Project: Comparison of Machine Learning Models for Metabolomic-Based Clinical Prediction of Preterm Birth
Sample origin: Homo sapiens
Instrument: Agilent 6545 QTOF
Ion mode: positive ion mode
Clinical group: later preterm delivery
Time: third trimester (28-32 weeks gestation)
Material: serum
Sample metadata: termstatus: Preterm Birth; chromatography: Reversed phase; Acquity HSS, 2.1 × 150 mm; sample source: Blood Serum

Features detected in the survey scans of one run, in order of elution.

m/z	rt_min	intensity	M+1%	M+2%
140.068	8.94	1.2e3	-	-
271.086	8.94	8.4e2	-	-
411.204	8.94	8.3e2	-	-
238.111	8.94	8.3e2	-	-
244.128	8.94	6.0e2	-	-
380.254	8.94	5.7e2	-	-
313.234	8.94	4.0e2	-	-
607.401	8.95	2.2e3	24	-
278.208	8.95	1.5e3	-	-
281.208	8.95	9.4e2	-	-
405.223	8.95	7.3e2	-	-
285.146	8.95	6.7e2	-	-
297.109	8.95	6.3e2	-	-
306.206	8.95	4.4e2	-	-
564.346	8.95	4.4e2	-	-
341.155	8.95	4.4e2	-	-
324.216	8.95	3.6e2	-	-
323.146	8.95	7.2e2	-	-
333.166	8.95	4.2e2	-	-
263.160	8.95	3.8e2	-	-
241.177	8.96	2.3e3	-	-
425.213	8.96	2.1e3	23	-
303.192	8.96	5.2e2	-	-
622.388	8.96	3.6e2	-	-
395.229	8.98	9.6e2	34	-
191.179	8.98	3.9e2	-	-
209.189	8.99	1.0e3	-	-
261.145	8.99	6.8e2	-	-
461.273	8.99	5.7e2	-	-
520.320	8.99	6.6e2	-	-
498.809	8.99	5.2e2	-	-
234.148	9.00	1.9e3	-	-
851.396	9.00	8.5e2	46	-
119.086	9.00	4.9e2	-	-
460.268	9.00	2.1e3	-	-
227.082	9.00	5.3e2	-	-
188.143	9.00	4.1e2	-	-
285.203	9.01	5.4e2	-	-
253.631	9.02	1.8e3	28	-
323.157	9.02	5.7e2	-	-
295.189	9.02	1.3e3	21	-
520.822	9.02	4.1e2	-	-
558.419	9.02	3.6e2	-	-
490.289	9.03	1.8e3	25	-
498.307	9.03	1.1e3	-	-
187.585	9.03	8.0e2	-	-
255.193	9.03	5.5e2	-	-
141.590	9.03	3.9e2	-	-
564.378	9.03	8.2e2	-	-
600.375	9.03	3.9e2	-	-
186.185	9.04	5.9e2	-	-
297.239	9.04	5.1e2	-	-
497.270	9.04	4.5e2	-	-
569.327	9.04	3.5e2	-	-
271.129	9.04	4.7e2	-	-
473.816	9.05	3.7e2	-	-
176.143	9.06	1.9e3	-	-
239.161	9.06	4.8e2	-	-
476.294	9.06	1.3e3	-	-
578.362	9.06	4.0e2	-	-
224.142	9.07	4.5e2	-	-
329.228	9.07	3.9e2	-	-
290.208	9.08	4.1e2	-	-
100.956	9.08	3.6e2	-	-
121.088	9.08	5.2e2	-	-
183.174	9.08	4.8e2	-	-
112.956	9.08	4.1e2	-	-
122.096	9.09	9.1e2	-	-
547.343	9.09	7.7e2	-	-
476.796	9.09	6.1e2	-	-
92.006	9.09	4.0e2	-	-
238.170	9.09	5.5e2	-	-
451.803	9.09	4.3e2	-	-
619.401	9.10	8.3e2	-	-
275.160	9.10	7.3e2	-	-
335.217	9.10	4.0e2	-	-
251.163	9.11	1.1e3	-	-
514.393	9.11	3.5e2	-	-
190.159	9.11	2.2e3	17	-
405.223	9.11	1.3e3	-	-
233.153	9.11	3.8e2	-	-
307.223	9.12	6.4e2	-	-
239.143	9.12	4.1e2	-	-
276.195	9.13	2.1e3	20	-
454.281	9.13	1.7e3	50	-
198.601	9.13	6.1e2	-	-
520.351	9.14	8.7e2	-	-
274.179	9.14	3.7e2	-	-
432.268	9.14	1.9e3	45	-
292.190	9.14	5.7e2	-	-
494.322	9.15	1.3e3	24	-
429.790	9.15	4.4e2	-	-
279.192	9.16	6.5e2	-	-
293.207	9.16	5.5e2	-	-
516.304	9.16	5.0e2	-	-
266.638	9.16	4.7e2	-	-
298.345	9.16	1.5e3	22	-
329.207	9.16	6.2e2	-	-
278.638	9.17	1.0e3	-	-
540.305	9.17	8.7e2	-	-
556.348	9.17	3.7e2	-	-
425.213	9.18	6.5e2	-	-
615.380	9.18	4.1e2	-	-
255.156	9.19	4.3e2	-	-
290.638	9.20	6.4e2	-	-
564.304	9.21	5.3e2	-	-
542.323	9.21	1.8e3	28	-
476.325	9.21	7.8e2	-	-
365.171	9.22	1.4e3	25	-
242.117	9.22	8.9e2	-	-
445.278	9.22	8.2e2	-	-
235.166	9.22	6.5e2	-	-
324.140	9.22	6.3e2	-	-
407.777	9.22	3.9e2	-	-
410.255	9.22	2.2e3	37	-
337.233	9.22	9.7e2	-	-
797.520	9.22	5.4e2	-	-
722.464	9.22	4.9e2	-	-
319.187	9.23	6.5e2	-	-
356.278	9.24	3.8e2	-	-
278.174	9.25	6.4e2	-	-
300.156	9.25	4.2e2	-	-
397.254	9.25	7.9e2	-	-
593.367	9.25	7.5e2	-	-
72.937	9.25	3.6e2	-	-
511.286	9.26	3.6e2	-	-
153.591	9.27	5.0e2	-	-
593.869	9.27	4.2e2	-	-
439.229	9.27	1.2e3	-	-
452.275	9.27	5.2e2	-	-
186.185	9.27	4.2e2	-	-
227.200	9.28	2.3e3	15	-
445.198	9.28	4.1e2	-	-
305.208	9.29	1.3e3	-	-
219.174	9.29	6.4e2	-	-
204.138	9.29	5.0e2	-	-
333.201	9.29	3.9e2	-	-
753.495	9.30	1.0e3	42	-
388.744	9.30	7.0e2	-	-
279.098	9.30	9.5e2	-	-
295.188	9.30	4.9e2	-	-
325.197	9.31	1.4e3	-	-
680.462	9.31	7.4e2	-	-
571.355	9.31	7.9e2	59	-
70.493	9.32	3.8e2	-	-
138.980	9.32	3.6e2	-	-
388.242	9.33	1.9e3	-	-
549.843	9.33	6.7e2	-	-
549.341	9.35	1.4e3	-	-
267.193	9.35	3.5e2	-	-
321.202	9.35	3.7e2	-	-
366.229	9.36	5.4e2	-	-
261.182	9.36	4.0e2	-	-
383.165	9.36	3.8e2	-	-
275.625	9.36	3.9e2	-	-
546.864	9.36	3.7e2	-	-
709.469	9.37	2.1e3	35	-
365.171	9.37	1.1e3	-	-
511.286	9.39	3.5e2	-	-
527.328	9.39	1.6e3	21	-
353.228	9.39	3.9e2	-	-
170.096	9.40	6.1e2	-	-
231.159	9.40	3.6e2	-	-
197.593	9.41	5.8e2	-	-
527.830	9.42	8.7e2	-	-
227.101	9.42	5.7e2	-	-
218.107	9.42	4.4e2	-	-
439.264	9.43	4.0e2	-	-
551.383	9.43	1.8e3	30	-
178.088	9.43	1.5e3	25	-
217.158	9.43	1.4e3	-	-
439.229	9.43	1.3e3	25	-
228.101	9.43	1.2e3	33	-
291.156	9.43	1.1e3	-	-
453.275	9.43	7.8e2	67	-
234.185	9.43	7.8e2	-	-
660.487	9.43	4.2e2	-	-
237.146	9.43	4.1e2	-	-
203.107	9.43	3.9e2	-	-
436.140	9.43	3.5e2	-	-
220.133	9.44	1.9e3	-	-
505.817	9.44	1.3e3	-	-
258.080	9.44	1.0e3	-	-
157.575	9.44	9.4e2	-	-
57.069	9.44	7.9e2	-	-
315.681	9.44	7.9e2	44	-
421.117	9.44	7.8e2	-	-
434.149	9.44	6.5e2	-	-
248.200	9.44	5.0e2	-	-
265.213	9.44	3.8e2	-	-
381.191	9.44	3.5e2	-	-
327.191	9.44	3.5e2	-	-
418.163	9.45	1.7e3	20	-
573.364	9.45	1.6e3	46	-
360.147	9.45	1.1e3	-	-
299.106	9.45	7.1e2	-	-
367.208	9.45	6.4e2	-	-
211.126	9.45	6.1e2	-	-
417.145	9.45	4.0e2	-	-
635.334	9.45	3.8e2	-	-
